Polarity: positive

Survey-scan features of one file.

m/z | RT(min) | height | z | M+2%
297.229 | 7.18 | 1.4e1 | - | -
640.362 | 7.19 | 1.9e1 | - | -
111.987 | 7.19 | 1.7e1 | - | -
115.972 | 7.21 | 1.3e1 | - | -
135.121 | 7.22 | 1.1e1 | - | -
738.428 | 7.24 | 2.5e1 | - | -
158.011 | 7.24 | 1.5e1 | - | -
459.280 | 7.25 | 3.0e1 | - | -
159.973 | 7.25 | 9.6e0 | - | -
112.021 | 7.26 | 3.2e1 | - | -
130.972 | 7.28 | 3.8e1 | - | -
201.019 | 7.28 | 1.8e1 | - | -
186.960 | 7.29 | 2.4e1 | - | -
135.085 | 7.29 | 9.3e0 | - | -
182.989 | 7.30 | 2.6e1 | - | -
155.003 | 7.31 | 2.8e1 | - | -
111.522 | 7.33 | 1.2e1 | - | -
331.083 | 7.34 | 2.1e1 | - | -
241.893 | 7.34 | 1.3e1 | - | -
112.958 | 7.34 | 1.2e1 | - | -
112.518 | 7.34 | 9.1e0 | - | -
128.957 | 7.35 | 3.7e1 | - | -
201.014 | 7.35 | 2.6e1 | - | -
143.960 | 7.35 | 8.1e0 | - | -
110.020 | 7.36 | 2.6e1 | - | -
102.097 | 7.37 | 2.8e1 | - | -
158.004 | 7.37 | 1.1e1 | - | -
115.969 | 7.37 | 1.6e1 | - | -
473.134 | 7.37 | 1.5e1 | - | -
112.022 | 7.38 | 3.1e1 | - | -
115.973 | 7.38 | 1.4e1 | - | -
159.965 | 7.39 | 7.6e0 | - | -
158.008 | 7.41 | 1.4e1 | - | -
112.521 | 7.41 | 8.1e0 | - | -
112.019 | 7.42 | 2.6e1 | - | -
111.525 | 7.42 | 1.2e1 | - | -
269.180 | 7.42 | 1.3e1 | - | -
117.966 | 7.42 | 8.1e0 | - | -
127.044 | 7.43 | 8.1e0 | - | -
112.965 | 7.44 | 9.1e0 | - | -
